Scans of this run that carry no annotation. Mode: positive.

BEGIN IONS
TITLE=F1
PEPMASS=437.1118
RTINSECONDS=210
139.0063 41
157.0161 75
175.0281 63
179.0333 23
193.0393 82
197.0451 25
217.0173 16
235.0311 100
236.0751 20
250.1078 17
253.0421 60
295.0349 25
311.1281 20
343.0812 23
END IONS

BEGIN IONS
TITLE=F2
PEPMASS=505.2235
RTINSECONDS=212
133.1020 52
134.9589 17
145.1006 14
204.0836 14
227.1494 16
237.1701 33
265.1655 16
267.1395 21
302.0309 14
329.1749 25
367.1563 14
409.1949 20
427.2146 100
428.2161 28
END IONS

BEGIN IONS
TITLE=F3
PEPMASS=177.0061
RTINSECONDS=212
76.9978 9
86.0024 27
86.9929 18
95.0083 100
96.0053 31
97.0078 10
104.0135 52
105.0118 12
108.9937 12
116.0068 24
117.0023 17
125.0106 15
126.0081 13
147.0054 9
END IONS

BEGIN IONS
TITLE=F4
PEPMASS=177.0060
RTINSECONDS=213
86.0042 19
86.9957 11
95.0088 100
96.0063 29
97.0036 6
104.0140 26
105.0125 12
116.0060 21
117.0031 16
117.9972 10
125.0099 9
126.0093 13
146.0099 10
147.0042 6
END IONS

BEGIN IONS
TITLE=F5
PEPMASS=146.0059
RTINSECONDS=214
70.9570 15
71.0034 11
72.9376 11
77.9857 17
85.9972 17
86.9893 39
88.9655 10
89.9049 8
90.9470 22
95.0087 100
95.9996 38
104.0142 39
116.0047 15
116.9061 10
END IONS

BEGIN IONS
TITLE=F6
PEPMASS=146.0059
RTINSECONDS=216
71.9286 14
72.9362 14
76.9984 13
77.9877 18
88.9682 27
90.9461 31
95.0078 96
95.9978 100
106.9777 22
115.9596 21
116.0059 12
116.9086 19
127.9719 15
136.9303 16
END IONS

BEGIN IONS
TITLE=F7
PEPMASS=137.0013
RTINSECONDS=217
77.9865 31
86.0045 70
86.9636 12
86.9923 83
95.0086 100
95.9981 92
97.0016 15
97.9933 7
104.0137 41
107.0001 11
107.9947 7
116.0049 51
120.9620 7
125.0095 10
END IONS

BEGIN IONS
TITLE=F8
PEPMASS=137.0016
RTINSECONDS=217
77.9865 18
79.0206 4
86.0013 14
86.9920 69
87.9964 9
95.0086 94
95.9984 100
97.0004 5
104.0140 46
116.0058 13
116.9952 7
118.0003 4
125.0096 13
126.0112 5
END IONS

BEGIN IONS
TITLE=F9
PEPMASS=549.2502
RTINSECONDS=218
79.0187 25
117.0719 24
189.1268 28
231.1394 27
261.1302 25
277.1177 24
319.1652 26
379.1913 29
421.2006 100
422.2036 45
439.2108 86
440.2123 33
453.2240 63
471.2393 58
END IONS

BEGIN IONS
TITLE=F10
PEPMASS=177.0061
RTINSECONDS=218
76.9959 5
86.0028 33
86.9985 20
87.9995 8
95.0086 100
96.0055 37
97.0065 9
104.0133 48
105.0129 24
116.0049 29
117.0030 27
125.0101 23
126.0115 9
147.0057 11
END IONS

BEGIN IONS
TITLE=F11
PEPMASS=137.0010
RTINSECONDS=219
77.9879 39
85.9682 5
86.0014 33
86.9913 83
87.9252 7
95.0084 100
95.9986 87
104.0132 69
105.0053 5
107.9906 4
108.0083 9
116.0014 5
116.9958 8
120.9633 5
END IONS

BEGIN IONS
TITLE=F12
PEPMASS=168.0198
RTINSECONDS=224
91.9847 13
95.0081 18
100.0014 84
101.0066 37
101.9985 70
108.0164 100
109.0072 44
111.0067 12
117.0232 12
129.0164 16
137.0125 12
138.0189 37
139.9195 11
151.9972 19
END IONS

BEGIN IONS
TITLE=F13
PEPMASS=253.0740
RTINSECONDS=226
86.0031 36
95.0081 100
96.0060 15
104.0138 86
116.0060 24
125.0088 18
131.0865 19
134.9786 46
146.0079 15
152.9877 25
158.0894 18
167.0364 24
174.9081 18
223.0729 18
END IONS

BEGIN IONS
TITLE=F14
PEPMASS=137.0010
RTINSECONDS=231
77.9881 21
78.9888 13
79.0145 9
86.0030 30
86.9922 64
87.9977 9
95.0077 81
95.0282 13
95.9985 100
97.0020 21
104.0132 73
104.9870 7
116.0056 28
125.0096 9
END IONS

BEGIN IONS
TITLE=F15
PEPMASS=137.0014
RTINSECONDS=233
74.0108 5
77.9839 12
86.0017 17
86.9932 67
87.9922 7
95.0089 100
95.9973 79
96.9898 6
97.0023 10
102.9509 9
104.0135 61
108.0110 3
109.9975 7
116.0067 11
END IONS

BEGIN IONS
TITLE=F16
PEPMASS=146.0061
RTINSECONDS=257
76.9997 72
86.9940 59
88.9638 24
95.0026 100
95.9987 93
104.0092 81
108.9599 62
116.0044 37
116.9158 24
120.9617 26
123.9646 29
134.9163 39
136.9202 57
139.9410 24
END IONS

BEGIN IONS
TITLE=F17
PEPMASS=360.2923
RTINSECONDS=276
79.0207 100
83.0856 12
100.0785 8
105.0338 6
135.1160 6
155.9546 8
156.1378 6
163.0735 8
247.2443 15
272.8820 13
282.2804 75
283.2829 10
299.8814 11
300.8793 18
END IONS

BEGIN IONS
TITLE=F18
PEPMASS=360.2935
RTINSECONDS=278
79.0195 100
105.0349 9
152.9500 10
153.9593 20
154.9446 19
155.9533 14
156.9517 8
172.9555 10
247.2414 22
265.2507 15
271.8871 10
282.2789 60
282.8658 14
300.8731 14
END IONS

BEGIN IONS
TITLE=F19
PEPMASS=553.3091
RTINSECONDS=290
79.0189 4
147.1133 5
225.0419 7
251.0456 98
252.0479 14
307.1073 60
308.1096 4
363.1714 100
364.1767 16
419.2341 60
420.2328 10
475.2960 31
476.3008 7
END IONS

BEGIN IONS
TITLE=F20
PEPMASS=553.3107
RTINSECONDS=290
79.0194 8
147.1151 6
175.0137 7
225.0404 5
251.0464 100
252.0492 12
299.0605 7
307.1083 55
308.1092 7
363.1703 92
364.1770 11
419.2353 59
420.2385 11
475.2967 29
END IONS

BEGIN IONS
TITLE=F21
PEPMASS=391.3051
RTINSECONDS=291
77.0412 1
79.0200 10
89.0390 1
93.0340 2
97.0289 1
115.0555 1
124.0364 1
149.0227 2
155.9534 1
172.9548 1
248.8257 1
297.8650 2
368.8972 1
391.3048 100
END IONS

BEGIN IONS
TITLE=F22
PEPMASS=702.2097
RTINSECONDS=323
73.0448 28
91.0567 46
167.0547 27
223.0636 62
225.0428 72
285.0119 52
297.0808 22
299.0617 100
300.0662 33
355.0706 92
359.0278 39
371.1017 52
429.0898 31
445.1245 27
END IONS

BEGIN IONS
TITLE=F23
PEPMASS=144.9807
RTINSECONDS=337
98.9499 9
103.9567 11
121.9649 100
122.9664 18
131.9632 8
144.9823 5
END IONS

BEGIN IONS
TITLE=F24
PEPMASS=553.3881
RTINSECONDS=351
80.9471 3
225.0343 3
229.1465 3
238.1613 3
312.1846 4
313.1811 60
314.1880 7
346.7725 2
350.2010 3
363.1837 5
475.3125 3
486.3905 3
505.0768 4
553.3948 100
END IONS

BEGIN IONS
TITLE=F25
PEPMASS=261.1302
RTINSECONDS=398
120.9256 9
124.9365 11
154.9447 9
156.9638 9
166.9556 6
170.9645 6
170.9941 29
172.9523 14
175.9992 7
194.0150 21
202.9539 7
220.8775 6
228.8950 13
261.1322 100
END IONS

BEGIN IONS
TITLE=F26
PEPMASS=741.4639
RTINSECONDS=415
327.0778 21
383.1434 43
384.1455 9
439.2022 61
440.2086 16
495.2676 100
496.2625 19
551.3276 56
552.3240 18
607.3917 68
608.3992 19
663.4585 97
664.4622 28
665.4619 13
END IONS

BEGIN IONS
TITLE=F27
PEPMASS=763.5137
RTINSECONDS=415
90.9760 4
101.0702 100
102.0735 4
102.1272 34
103.1309 5
552.1967 3
685.4356 68
686.4465 17
687.4520 11
763.5120 7
END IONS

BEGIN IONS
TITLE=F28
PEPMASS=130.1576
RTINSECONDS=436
78.0087 6
86.0950 5
116.9698 22
130.1601 100
END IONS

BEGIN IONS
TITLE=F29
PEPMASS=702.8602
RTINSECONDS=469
90.9763 44
158.9638 58
226.9524 100
227.9549 4
294.9411 7
362.9266 32
363.9319 3
430.9153 17
END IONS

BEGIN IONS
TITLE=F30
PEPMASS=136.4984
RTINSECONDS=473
76.9984 6
77.9864 26
86.0030 35
86.9923 98
87.9274 4
90.9492 4
95.0087 100
95.9982 73
104.0140 49
116.0060 7
125.0105 3
END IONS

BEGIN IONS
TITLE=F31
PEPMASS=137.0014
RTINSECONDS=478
76.9976 4
77.9864 32
86.0033 26
86.9926 79
87.9985 9
95.0092 100
95.9982 81
104.0134 50
106.9992 5
107.9890 4
109.9871 4
116.0055 23
118.9944 4
125.0110 13
END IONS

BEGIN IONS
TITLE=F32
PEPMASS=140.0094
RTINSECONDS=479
78.9957 50
80.9892 23
87.9926 18
88.9943 21
97.0069 100
98.0028 14
98.9803 19
99.0017 87
106.9677 7
111.9547 7
118.0161 11
124.9642 71
125.9722 13
129.9643 6
END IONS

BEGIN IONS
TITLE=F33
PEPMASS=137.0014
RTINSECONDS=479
77.9869 20
78.9904 8
79.0191 4
86.0030 32
86.9921 72
87.9274 6
95.0085 100
95.9985 70
97.0025 9
99.0052 4
104.0136 47
108.0107 4
116.0055 17
125.0097 6
END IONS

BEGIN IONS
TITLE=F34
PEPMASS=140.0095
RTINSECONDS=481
78.9966 48
80.9930 32
88.9899 23
90.9886 13
97.0056 100
99.0017 64
101.9901 26
104.9621 13
108.9699 16
110.0077 18
115.0201 12
117.0145 27
124.9650 70
125.9729 18
END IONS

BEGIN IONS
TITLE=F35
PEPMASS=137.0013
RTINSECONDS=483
76.9979 5
77.9874 22
86.0026 20
86.9926 56
87.9264 4
87.9905 5
95.0083 100
95.9984 70
97.0031 8
104.0140 42
109.9863 5
116.0038 12
116.9960 4
125.0101 8
END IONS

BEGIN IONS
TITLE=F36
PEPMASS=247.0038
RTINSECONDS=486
90.9033 14
109.9762 7
124.9993 19
140.9966 20
143.0110 51
143.9825 42
153.8950 38
159.0064 100
168.9172 35
168.9900 30
171.9028 25
186.9277 46
187.0003 68
189.9141 15
END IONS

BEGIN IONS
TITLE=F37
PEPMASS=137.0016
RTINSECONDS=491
72.9370 8
76.9863 11
77.0009 6
77.9875 24
86.0030 29
86.9911 98
95.0091 100
95.9986 82
97.0096 11
104.0146 37
107.0010 12
109.9862 10
116.0057 31
125.0107 11
END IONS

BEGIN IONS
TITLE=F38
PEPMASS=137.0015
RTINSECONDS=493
70.0102 6
76.9988 16
77.9875 31
86.0034 28
86.9918 82
87.9262 9
95.0085 100
95.9966 55
97.0027 9
99.0056 11
104.0129 51
116.0066 15
116.9967 5
125.0107 13
END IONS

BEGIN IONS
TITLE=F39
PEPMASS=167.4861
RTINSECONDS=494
79.0182 35
90.9465 60
100.0014 92
101.9969 100
108.0154 33
109.0070 42
116.9076 19
120.9408 23
123.9920 28
134.9175 59
134.9555 90
150.9502 22
152.9295 22
152.9663 29
END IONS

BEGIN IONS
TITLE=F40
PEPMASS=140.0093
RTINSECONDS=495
78.9953 41
80.9910 28
93.9656 7
96.9808 19
97.0065 100
99.0036 61
106.9537 9
117.0141 13
118.0180 12
119.0128 16
122.9505 8
122.9682 17
124.9642 34
125.9784 12
END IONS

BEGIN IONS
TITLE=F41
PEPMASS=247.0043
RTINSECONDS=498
90.9019 10
109.9775 8
124.9992 38
139.0014 6
140.9958 20
143.0113 63
143.9830 47
153.8938 19
159.0063 88
168.9175 27
168.9926 42
171.9041 32
186.9268 58
187.0015 100
END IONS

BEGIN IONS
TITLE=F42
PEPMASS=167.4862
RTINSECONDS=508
79.0212 29
90.9460 17
91.9851 27
100.0020 84
101.0036 38
101.9977 100
108.0159 69
109.0067 44
120.9803 35
134.9245 22
134.9561 95
138.9929 30
152.9284 23
152.9660 41
END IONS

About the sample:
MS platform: Maxis II HD Bruker q-TOF
Sample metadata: run type: standard
Data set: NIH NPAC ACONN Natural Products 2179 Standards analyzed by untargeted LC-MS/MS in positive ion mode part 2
